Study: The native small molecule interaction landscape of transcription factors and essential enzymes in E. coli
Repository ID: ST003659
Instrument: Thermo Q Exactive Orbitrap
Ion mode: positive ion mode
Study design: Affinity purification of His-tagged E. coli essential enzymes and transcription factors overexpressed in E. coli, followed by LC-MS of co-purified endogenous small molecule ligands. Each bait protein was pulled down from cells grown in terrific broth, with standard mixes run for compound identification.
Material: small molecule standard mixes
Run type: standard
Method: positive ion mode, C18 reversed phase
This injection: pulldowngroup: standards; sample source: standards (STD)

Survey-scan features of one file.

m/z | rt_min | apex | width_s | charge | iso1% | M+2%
317.285 | 4.74 | 8.5e4 | 8 | - | - | -
355.157 | 4.74 | 7.7e4 | 8 | - | - | -
393.262 | 4.74 | 6.5e4 | 43 | - | - | -
387.183 | 4.74 | 5.9e4 | 15 | - | - | -
219.601 | 4.74 | 5.6e4 | 8 | - | - | -
425.198 | 4.74 | 5.0e4 | 19 | - | - | -
332.296 | 4.74 | 3.9e4 | 5 | - | - | -
362.288 | 4.74 | 3.3e4 | 6 | - | - | -
343.295 | 4.75 | 1.2e5 | 8 | - | - | -
240.232 | 4.75 | 1.1e5 | 8 | - | - | -
406.353 | 4.75 | 9.4e4 | 9 | - | - | -
367.284 | 4.75 | 8.7e4 | 58 | - | - | -
277.110 | 4.75 | 7.9e4 | 6 | - | - | -
381.262 | 4.75 | 7.8e4 | 17 | - | - | -
413.199 | 4.75 | 7.7e4 | 9 | - | - | -
317.211 | 4.75 | 5.3e4 | 30 | - | - | -
425.290 | 4.75 | 4.3e4 | 38 | - | - | -
335.240 | 4.75 | 3.6e4 | 47 | - | - | -
660.308 | 4.75 | 3.0e4 | 8 | - | - | -
269.247 | 4.77 | 2.3e5 | 9 | 1 | 15 | -
337.273 | 4.77 | 8.9e4 | 120 | - | - | -
207.175 | 4.77 | 6.1e4 | 48 | - | - | -
247.205 | 4.79 | 2.7e5 | 9 | 1 | 20 | -
267.172 | 4.79 | 9.2e4 | 6 | - | - | -
223.096 | 4.79 | 5.8e4 | 7 | - | - | -
244.227 | 4.79 | 4.4e4 | 10 | - | - | -
177.091 | 4.79 | 3.6e4 | 82 | - | - | -
433.295 | 4.79 | 2.8e4 | 12 | - | - | -
338.259 | 4.79 | 2.8e4 | 19 | - | - | -
335.125 | 4.81 | 1.3e5 | 5 | - | - | -
288.270 | 4.81 | 1.1e5 | 7 | - | - | -
450.379 | 4.81 | 6.8e4 | 8 | - | - | -
299.295 | 4.81 | 3.9e4 | 40 | - | - | -
285.224 | 4.81 | 2.7e4 | 9 | - | - | -
375.216 | 4.81 | 2.6e4 | 8 | - | - | -
479.299 | 4.81 | 2.4e4 | 15 | - | - | -
200.201 | 4.82 | 3.0e5 | 5 | - | - | -
313.143 | 4.82 | 1.8e5 | 6 | - | - | -
273.258 | 4.82 | 1.6e5 | 7 | - | - | -
608.488 | 4.82 | 1.3e5 | 9 | 1 | 48 | -
173.961 | 4.82 | 9.7e4 | 12 | - | - | -
353.251 | 4.82 | 8.4e4 | 49 | - | - | -
385.683 | 4.82 | 8.1e4 | 7 | - | - | -
463.304 | 4.82 | 4.3e4 | 50 | - | - | -
310.200 | 4.82 | 4.0e4 | 5 | - | - | -
318.262 | 4.82 | 3.8e4 | 6 | - | - | -
357.264 | 4.82 | 3.6e4 | 18 | - | - | -
399.274 | 4.82 | 3.4e4 | 9 | - | - | -
439.305 | 4.82 | 3.4e4 | 42 | - | - | -
465.283 | 4.82 | 2.8e4 | 6 | - | - | -
295.153 | 4.82 | 2.8e4 | 6 | - | - | -
183.080 | 4.82 | 2.6e4 | 15 | - | - | -
244.264 | 4.84 | 3.0e5 | 20 | 1 | 17 | -
337.256 | 4.84 | 1.3e5 | 98 | - | - | -
335.258 | 4.84 | 9.4e4 | 16 | - | - | -
222.113 | 4.84 | 7.5e4 | 131 | - | - | -
260.258 | 4.84 | 6.6e4 | 6 | - | - | -
254.844 | 4.84 | 4.9e4 | 14 | - | - | -
317.247 | 4.84 | 4.6e4 | 21 | - | - | -
150.027 | 4.86 | 2.2e5 | 6 | - | - | -
191.085 | 4.86 | 1.4e5 | 6 | - | - | -
363.111 | 4.86 | 1.4e5 | 6 | - | - | -
315.195 | 4.86 | 1.2e5 | 5 | - | - | -
377.088 | 4.86 | 9.6e4 | 4 | - | - | -
242.248 | 4.86 | 8.4e4 | 8 | - | - | -
604.442 | 4.86 | 8.2e4 | 7 | - | - | -
324.216 | 4.86 | 5.2e4 | 4 | - | - | -
369.055 | 4.86 | 4.6e4 | 4 | - | - | -
274.934 | 4.86 | 3.2e4 | 23 | - | - | -
353.194 | 4.86 | 3.0e4 | 7 | - | - | -
282.221 | 4.86 | 2.9e4 | 6 | - | - | -
258.279 | 4.88 | 2.0e5 | 9 | 1 | 18 | -
383.204 | 4.88 | 6.4e4 | 5 | - | - | -
318.241 | 4.88 | 5.0e4 | 11 | - | - | -
325.147 | 4.88 | 3.7e4 | 11 | - | - | -
650.412 | 4.88 | 3.5e4 | 4 | - | - | -
153.127 | 4.88 | 2.9e4 | 31 | - | - | -
217.195 | 4.88 | 2.6e4 | 13 | - | - | -
341.141 | 4.89 | 2.7e5 | 6 | - | - | -
373.167 | 4.89 | 2.3e5 | 6 | - | - | -
285.242 | 4.89 | 1.8e5 | 7 | - | - | -
271.227 | 4.89 | 1.6e5 | 8 | - | - | -
296.258 | 4.89 | 1.5e5 | 16 | - | - | -
323.131 | 4.89 | 9.3e4 | 5 | - | - | -
372.311 | 4.89 | 6.8e4 | 7 | - | - | -
283.227 | 4.89 | 5.1e4 | 83 | - | - | -
304.248 | 4.89 | 5.0e4 | 4 | - | - | -
293.120 | 4.89 | 4.3e4 | 4 | - | - | -
371.227 | 4.89 | 2.9e4 | 20 | - | - | -
343.157 | 4.89 | 2.9e4 | 17 | - | - | -
241.198 | 4.89 | 2.8e4 | 19 | - | - | -
280.264 | 4.91 | 1.5e5 | 15 | - | - | -
219.175 | 4.91 | 1.4e5 | 10 | - | - | -
369.172 | 4.91 | 6.2e4 | 12 | - | - | -
239.179 | 4.91 | 4.9e4 | 4 | - | - | -
323.240 | 4.91 | 4.8e4 | 56 | - | - | -
371.188 | 4.91 | 4.6e4 | 20 | - | - | -
371.280 | 4.91 | 3.5e4 | 47 | - | - | -
350.288 | 4.91 | 3.5e4 | 57 | - | - | -
349.182 | 4.91 | 3.1e4 | 14 | - | - | -
299.062 | 4.93 | 2.0e5 | 10 | - | - | -
297.083 | 4.93 | 1.9e5 | 9 | - | - | -
281.051 | 4.93 | 8.6e4 | 7 | - | - | -
372.274 | 4.93 | 8.5e4 | 9 | 1 | 36 | -
313.078 | 4.93 | 5.4e4 | 9 | - | - | -
299.163 | 4.93 | 4.7e4 | 7 | - | - | -
300.061 | 4.93 | 4.5e4 | 10 | - | - | -
367.264 | 4.93 | 4.4e4 | 55 | - | - | -
241.038 | 4.93 | 3.5e4 | 7 | - | - | -
394.256 | 4.93 | 3.2e4 | 7 | - | - | -
298.082 | 4.93 | 2.9e4 | 4 | - | - | -
154.956 | 4.93 | 2.6e4 | 17 | - | - | -
355.248 | 4.95 | 3.3e5 | 6 | 1 | 19 | -
373.259 | 4.95 | 2.3e5 | 6 | 1 | 20 | -
427.178 | 4.95 | 2.2e5 | 6 | 1 | 23 | -
399.251 | 4.95 | 1.2e5 | 5 | - | - | -
387.274 | 4.95 | 1.1e5 | 9 | - | - | -
253.253 | 4.95 | 2.7e4 | 8 | - | - | -
413.290 | 4.95 | 2.7e4 | 20 | - | - | -
405.263 | 4.96 | 5.6e4 | 9 | - | - | -
319.263 | 4.96 | 5.5e4 | 88 | - | - | -
214.253 | 4.96 | 3.8e4 | 7 | - | - | -
309.152 | 4.96 | 3.5e4 | 5 | - | - | -
548.380 | 4.96 | 3.3e4 | 5 | - | - | -
441.134 | 4.98 | 3.4e4 | 5 | - | - | -
206.167 | 5.00 | 2.7e5 | 5 | - | - | -
375.217 | 5.00 | 2.8e4 | 4 | - | - | -
200.237 | 5.02 | 6.7e4 | 12 | - | - | -
430.914 | 5.02 | 4.3e4 | 13 | - | - | -
331.264 | 5.02 | 3.9e4 | 41 | - | - | -
296.230 | 5.02 | 2.4e4 | 4 | - | - | -
257.211 | 5.04 | 6.5e4 | 9 | - | - | -
429.114 | 5.04 | 5.1e4 | 7 | - | - | -
280.235 | 5.04 | 4.6e4 | 60 | - | - | -
297.205 | 5.04 | 4.2e4 | 9 | - | - | -
439.214 | 5.04 | 3.6e4 | 30 | - | - | -
321.205 | 5.04 | 3.0e4 | 11 | - | - | -
411.184 | 5.04 | 2.8e4 | 4 | - | - | -
183.174 | 5.04 | 2.5e4 | 13 | - | - | -
310.238 | 5.06 | 1.5e5 | 7 | - | - | -
349.274 | 5.06 | 7.7e4 | 62 | - | - | -
237.960 | 5.06 | 3.0e4 | 13 | - | - | -
311.240 | 5.07 | 7.1e4 | 55 | - | - | -
288.254 | 5.07 | 5.1e4 | 19 | - | - | -
441.230 | 5.07 | 3.4e4 | 14 | - | - | -
338.260 | 5.07 | 2.6e4 | 10 | - | - | -
265.143 | 5.07 | 2.4e4 | 11 | - | - | -
252.196 | 5.09 | 6.5e4 | 7 | - | - | -
257.151 | 5.09 | 5.9e4 | 6 | - | - | -
267.121 | 5.09 | 2.6e4 | 10 | - | - | -
357.300 | 5.11 | 2.3e5 | 9 | 1 | 24 | -
383.188 | 5.11 | 2.2e5 | 8 | 1 | 22 | -
297.279 | 5.11 | 1.8e5 | 8 | 1 | 20 | -
307.263 | 5.11 | 1.5e5 | 33 | - | - | -
293.248 | 5.11 | 1.3e5 | 17 | - | - | -
401.199 | 5.11 | 8.6e4 | 9 | - | - | -
275.237 | 5.11 | 3.3e4 | 10 | - | - | -
236.977 | 5.11 | 2.9e4 | 25 | - | - | -
329.269 | 5.13 | 2.0e5 | 8 | - | - | -
243.138 | 5.13 | 1.5e5 | 5 | - | - | -
267.174 | 5.13 | 9.9e4 | 7 | - | - | -
355.157 | 5.13 | 9.0e4 | 5 | - | - | -
351.289 | 5.13 | 6.4e4 | 81 | - | - | -
387.183 | 5.13 | 5.6e4 | 11 | - | - | -
214.217 | 5.13 | 4.3e4 | 14 | - | - | -
316.257 | 5.13 | 4.2e4 | 4 | - | - | -
416.215 | 5.13 | 3.4e4 | 22 | - | - | -
315.156 | 5.13 | 3.2e4 | 19 | - | - | -
429.249 | 5.13 | 2.8e4 | 22 | - | - | -
218.868 | 5.13 | 2.7e4 | 12 | - | - | -
335.277 | 5.13 | 2.5e4 | 6 | - | - | -
323.220 | 5.15 | 2.1e5 | 7 | - | - | -
387.147 | 5.15 | 1.6e5 | 6 | - | - | -
258.243 | 5.15 | 1.6e5 | 6 | - | - | -
304.248 | 5.15 | 1.1e5 | 7 | - | - | -
259.169 | 5.15 | 2.7e4 | 8 | - | - | -
287.222 | 5.17 | 1.8e5 | 9 | - | - | -
358.196 | 5.17 | 1.5e5 | 6 | - | - | -
409.257 | 5.17 | 1.2e5 | 12 | - | - | -
226.159 | 5.17 | 8.2e4 | 6 | - | - | -
441.194 | 5.17 | 5.2e4 | 4 | - | - | -
217.195 | 5.17 | 2.6e4 | 10 | - | - | -
160.990 | 5.17 | 2.5e4 | 24 | - | - | -
403.233 | 5.18 | 2.4e5 | 6 | - | - | -
425.215 | 5.18 | 2.2e5 | 6 | - | - | -
329.160 | 5.18 | 1.3e5 | 4 | - | - | -
369.264 | 5.18 | 8.8e4 | 11 | - | - | -
333.278 | 5.18 | 6.5e4 | 75 | - | - | -
301.216 | 5.18 | 4.8e4 | 24 | - | - | -
214.253 | 5.18 | 4.1e4 | 15 | - | - | -
231.048 | 5.18 | 3.2e4 | 33 | - | - | -
192.972 | 5.18 | 3.0e4 | 36 | - | - | -
185.081 | 5.18 | 3.0e4 | 11 | - | - | -
185.118 | 5.18 | 2.5e4 | 7 | - | - | -
235.206 | 5.20 | 6.6e4 | 94 | - | - | -
240.232 | 5.20 | 4.3e4 | 20 | - | - | -
409.294 | 5.22 | 6.4e4 | 56 | - | - | -
576.376 | 5.22 | 5.4e4 | 6 | - | - | -
298.274 | 5.22 | 3.8e4 | 20 | - | - | -
203.180 | 5.22 | 3.5e4 | 35 | - | - | -
455.337 | 5.24 | 3.5e4 | 29 | - | - | -
255.214 | 5.24 | 3.0e4 | 26 | - | - | -
245.051 | 5.24 | 2.4e4 | 9 | - | - | -
409.331 | 5.26 | 1.1e5 | 40 | - | - | -
271.275 | 5.26 | 8.2e4 | 14 | - | - | -
395.315 | 5.26 | 7.7e4 | 64 | - | - | -
435.309 | 5.26 | 7.6e4 | 78 | - | - | -
421.294 | 5.26 | 5.9e4 | 66 | - | - | -
329.211 | 5.26 | 5.8e4 | 4 | - | - | -
437.260 | 5.26 | 5.3e4 | 6 | - | - | -
453.321 | 5.26 | 3.2e4 | 45 | - | - | -
365.267 | 5.28 | 2.8e5 | 9 | 1 | 20 | -
321.278 | 5.28 | 1.2e5 | 35 | - | - | -
423.310 | 5.28 | 1.0e5 | 15 | - | - | -
397.204 | 5.28 | 9.7e4 | 7 | - | - | -
261.185 | 5.28 | 8.2e4 | 8 | - | - | -
365.304 | 5.28 | 8.2e4 | 78 | - | - | -
449.325 | 5.28 | 8.1e4 | 75 | - | - | -
339.289 | 5.28 | 6.1e4 | 87 | - | - | -
455.246 | 5.28 | 5.5e4 | 9 | - | - | -
429.230 | 5.28 | 4.9e4 | 7 | - | - | -
427.342 | 5.28 | 4.6e4 | 39 | - | - | -
308.295 | 5.28 | 3.9e4 | 5 | - | - | -
271.209 | 5.28 | 3.3e4 | 34 | - | - | -
390.285 | 5.28 | 3.1e4 | 7 | - | - | -
161.133 | 5.28 | 2.7e4 | 17 | - | - | -
385.311 | 5.29 | 9.8e4 | 7 | - | - | -
347.294 | 5.29 | 8.0e4 | 58 | - | - | -
324.290 | 5.29 | 4.7e4 | 13 | - | - | -
477.321 | 5.29 | 3.0e4 | 9 | - | - | -
159.117 | 5.29 | 2.7e4 | 18 | - | - | -
305.211 | 5.29 | 2.4e4 | 8 | - | - | -
363.220 | 5.31 | 1.1e5 | 7 | - | - | -
489.228 | 5.31 | 6.0e4 | 4 | - | - | -
385.203 | 5.31 | 4.8e4 | 10 | - | - | -
316.285 | 5.31 | 3.9e4 | 8 | - | - | -
283.191 | 5.31 | 2.6e4 | 9 | - | - | -
403.321 | 5.31 | 2.6e4 | 10 | - | - | -
397.332 | 5.33 | 7.2e4 | 35 | - | - | -
225.221 | 5.33 | 4.8e4 | 25 | - | - | -
298.246 | 5.33 | 2.5e4 | 17 | - | - | -
226.952 | 5.35 | 1.8e5 | 8 | - | - | -
304.300 | 5.35 | 1.4e5 | 16 | 1 | 23 | -
287.131 | 5.35 | 9.0e4 | 4 | - | - | -
273.115 | 5.35 | 8.7e4 | 5 | - | - | -
385.260 | 5.35 | 4.2e4 | 22 | - | - | -
369.282 | 5.35 | 4.1e4 | 82 | - | - | -
217.159 | 5.35 | 3.1e4 | 33 | - | - | -
369.173 | 5.37 | 9.5e4 | 5 | - | - | -
344.288 | 5.37 | 4.3e4 | 5 | - | - | -
469.353 | 5.37 | 4.0e4 | 31 | - | - | -
548.344 | 5.37 | 3.8e4 | 5 | - | - | -
337.235 | 5.38 | 2.8e5 | 7 | 1 | 18 | -
329.269 | 5.38 | 2.2e5 | 7 | - | - | -
321.241 | 5.38 | 1.7e5 | 37 | - | - | -
343.304 | 5.38 | 7.3e4 | 58 | - | - | -
372.101 | 5.38 | 6.2e4 | 17 | - | - | -
373.098 | 5.38 | 4.3e4 | 10 | - | - | -
281.051 | 5.38 | 3.9e4 | 9 | - | - | -
285.225 | 5.38 | 3.9e4 | 35 | - | - | -
375.290 | 5.38 | 3.4e4 | 32 | - | - | -
241.144 | 5.38 | 3.1e4 | 29 | - | - | -
233.227 | 5.38 | 3.0e4 | 4 | - | - | -
256.235 | 5.38 | 2.9e4 | 11 | - | - | -
237.960 | 5.38 | 2.5e4 | 13 | - | - | -
299.258 | 5.40 | 2.0e5 | 14 | 1 | 23 | -
443.241 | 5.40 | 1.8e5 | 5 | - | - | -
311.295 | 5.40 | 1.8e5 | 9 | - | - | -
423.272 | 5.40 | 1.7e5 | 8 | - | - | -
421.259 | 5.40 | 1.7e5 | 9 | - | - | -
383.279 | 5.40 | 1.4e5 | 8 | - | - | -
401.290 | 5.40 | 1.2e5 | 9 | - | - | -
455.209 | 5.40 | 6.5e4 | 10 | - | - | -
415.305 | 5.40 | 6.4e4 | 21 | - | - | -
253.253 | 5.40 | 4.3e4 | 31 | - | - | -
269.230 | 5.40 | 4.2e4 | 48 | - | - | -
441.357 | 5.40 | 3.8e4 | 8 | - | - | -
446.121 | 5.40 | 3.7e4 | 6 | - | - | -
429.321 | 5.40 | 2.8e4 | 4 | - | - | -
328.321 | 5.40 | 2.5e4 | 22 | - | - | -
794.433 | 5.42 | 1.8e5 | 5 | 1 | 48 | -
429.138 | 5.42 | 3.2e4 | 11 | - | - | -
377.342 | 5.42 | 3.0e4 | 7 | - | - | -
323.257 | 5.44 | 1.1e5 | 66 | - | - | -
361.237 | 5.44 | 7.0e4 | 5 | - | - | -
483.368 | 5.44 | 4.1e4 | 25 | - | - | -
231.175 | 5.44 | 3.7e4 | 10 | - | - | -
225.043 | 5.46 | 2.5e5 | 8 | - | - | -
241.038 | 5.46 | 1.4e5 | 7 | - | - | -
239.059 | 5.46 | 1.2e5 | 6 | - | - | -
335.096 | 5.46 | 1.0e5 | 6 | - | - | -
227.022 | 5.46 | 9.8e4 | 10 | - | - | -
224.063 | 5.46 | 8.5e4 | 6 | - | - | -
225.061 | 5.46 | 6.3e4 | 6 | - | - | -
361.310 | 5.46 | 5.9e4 | 78 | - | - | -
238.078 | 5.46 | 5.7e4 | 6 | - | - | -
413.327 | 5.46 | 4.4e4 | 47 | - | - | -
389.342 | 5.46 | 3.5e4 | 10 | - | - | -
361.274 | 5.46 | 3.1e4 | 61 | - | - | -
251.047 | 5.48 | 2.5e5 | 5 | - | - | -
167.073 | 5.48 | 2.4e5 | 35 | - | - | -
379.283 | 5.48 | 1.3e5 | 11 | - | - | -
505.189 | 5.48 | 8.8e4 | 4 | - | - | -
379.320 | 5.48 | 8.5e4 | 106 | - | - | -
458.348 | 5.48 | 8.0e4 | 7 | - | - | -
377.305 | 5.48 | 7.1e4 | 87 | - | - | -
505.351 | 5.48 | 4.4e4 | 28 | - | - | -
356.069 | 5.48 | 4.0e4 | 15 | - | - | -
281.138 | 5.48 | 3.1e4 | 46 | - | - | -
491.336 | 5.48 | 2.7e4 | 15 | - | - | -
450.321 | 5.49 | 1.3e5 | 4 | - | - | -
422.290 | 5.49 | 1.3e5 | 4 | - | - | -
507.205 | 5.49 | 8.9e4 | 10 | - | - | -
502.374 | 5.49 | 8.4e4 | 6 | - | - | -
546.401 | 5.49 | 7.2e4 | 5 | - | - | -
452.338 | 5.49 | 6.7e4 | 6 | - | - | -
590.427 | 5.49 | 6.7e4 | 5 | - | - | -
371.327 | 5.49 | 5.4e4 | 10 | - | - | -
325.256 | 5.49 | 4.9e4 | 47 | - | - | -
213.112 | 5.49 | 3.7e4 | 94 | - | - | -
331.263 | 5.49 | 3.3e4 | 7 | - | - | -
363.289 | 5.51 | 1.0e5 | 39 | - | - | -
373.184 | 5.51 | 5.9e4 | 4 | - | - | -
285.279 | 5.51 | 4.4e4 | 6 | - | - | -
269.138 | 5.51 | 4.0e4 | 51 | - | - | -
153.127 | 5.51 | 3.1e4 | 10 | - | - | -
295.153 | 5.51 | 3.1e4 | 13 | - | - | -
243.174 | 5.53 | 2.1e5 | 6 | - | - | -
355.319 | 5.53 | 6.6e4 | 10 | - | - | -
323.294 | 5.53 | 5.1e4 | 18 | - | - | -
305.284 | 5.53 | 4.4e4 | 8 | - | - | -
225.112 | 5.53 | 3.1e4 | 33 | - | - | -
290.160 | 5.53 | 3.0e4 | 12 | - | - | -
303.232 | 5.55 | 8.5e4 | 14 | - | - | -
328.275 | 5.55 | 5.7e4 | 50 | - | - | -
497.384 | 5.55 | 3.5e4 | 19 | - | - | -
359.295 | 5.56 | 7.9e4 | 9 | - | - | -
413.217 | 5.56 | 5.2e4 | 50 | - | - | -
475.378 | 5.56 | 2.8e4 | 10 | - | - | -
250.086 | 5.58 | 7.7e4 | 4 | - | - | -
232.076 | 5.58 | 7.1e4 | 4 | - | - | -
600.468 | 5.60 | 3.3e5 | 12 | 1 | 33 | -
285.242 | 5.60 | 2.1e5 | 10 | - | - | -
429.319 | 5.60 | 1.9e5 | 9 | 1 | 26 | -
688.521 | 5.60 | 1.4e5 | 12 | 1 | 36 | -
385.294 | 5.60 | 1.3e5 | 77 | - | - | -
325.236 | 5.60 | 1.2e5 | 7 | - | - | -
473.345 | 5.60 | 1.1e5 | 10 | - | - | -
381.336 | 5.60 | 9.5e4 | 23 | - | - | -
380.337 | 5.60 | 9.3e4 | 13 | - | - | -
533.160 | 5.60 | 6.1e4 | 6 | - | - | -
211.206 | 5.60 | 4.6e4 | 66 | - | - | -
561.397 | 5.60 | 4.3e4 | 4 | - | - | -
345.279 | 5.60 | 3.7e4 | 35 | - | - | -
249.221 | 5.60 | 3.6e4 | 41 | - | - | -
335.277 | 5.60 | 2.9e4 | 11 | - | - | -
351.251 | 5.62 | 2.4e5 | 7 | - | - | -
343.284 | 5.62 | 2.1e5 | 9 | - | - | -
644.495 | 5.62 | 2.0e5 | 12 | 1 | 38 | -
450.320 | 5.62 | 1.0e5 | 13 | - | - | -
639.165 | 5.62 | 1.0e5 | 18 | 1 | 45 | -
732.547 | 5.62 | 7.3e4 | 12 | - | - | -
407.336 | 5.62 | 7.0e4 | 14 | - | - | -
397.295 | 5.62 | 6.8e4 | 28 | - | - | -
517.371 | 5.62 | 6.2e4 | 7 | - | - | -
505.188 | 5.62 | 5.4e4 | 8 | - | - | -
451.363 | 5.62 | 4.8e4 | 10 | - | - | -
285.222 | 5.62 | 4.7e4 | 5 | - | - | -
254.248 | 5.62 | 4.1e4 | 9 | - | - | -
273.185 | 5.62 | 3.7e4 | 6 | - | - | -
327.272 | 5.63 | 2.9e5 | 58 | - | - | -
349.310 | 5.63 | 1.8e5 | 20 | 1 | 25 | -
335.294 | 5.63 | 1.8e5 | 14 | 1 | 28 | -
339.326 | 5.63 | 1.6e5 | 7 | - | - | -
425.235 | 5.63 | 1.4e5 | 9 | - | - | -
503.149 | 5.63 | 1.1e5 | 7 | - | - | -
437.288 | 5.63 | 9.3e4 | 9 | - | - | -
307.299 | 5.63 | 7.8e4 | 7 | - | - | -
367.321 | 5.63 | 5.8e4 | 17 | - | - | -
371.227 | 5.63 | 4.7e4 | 10 | - | - | -
261.221 | 5.63 | 4.2e4 | 84 | - | - | -
457.243 | 5.63 | 3.5e4 | 21 | - | - | -
258.279 | 5.65 | 1.6e5 | 13 | - | - | -
399.274 | 5.65 | 6.0e4 | 29 | - | - | -
419.235 | 5.65 | 5.3e4 | 8 | - | - | -
497.278 | 5.65 | 4.9e4 | 11 | - | - | -
353.305 | 5.65 | 4.6e4 | 35 | - | - | -
317.284 | 5.65 | 4.1e4 | 6 | - | - | -
249.258 | 5.65 | 3.0e4 | 10 | - | - | -
428.337 | 5.67 | 1.2e5 | 6 | 1 | 40 | -
393.336 | 5.67 | 9.5e4 | 56 | - | - | -
391.321 | 5.67 | 8.8e4 | 70 | - | - | -
451.341 | 5.67 | 8.1e4 | 48 | - | - | -
282.251 | 5.67 | 4.2e4 | 71 | - | - | -
247.206 | 5.67 | 3.4e4 | 4 | - | - | -
417.337 | 5.67 | 3.1e4 | 30 | - | - | -
336.326 | 5.69 | 8.1e4 | 9 | - | - | -
411.347 | 5.69 | 5.3e4 | 38 | - | - | -
301.216 | 5.69 | 4.8e4 | 5 | - | - | -
430.914 | 5.69 | 4.7e4 | 13 | - | - | -
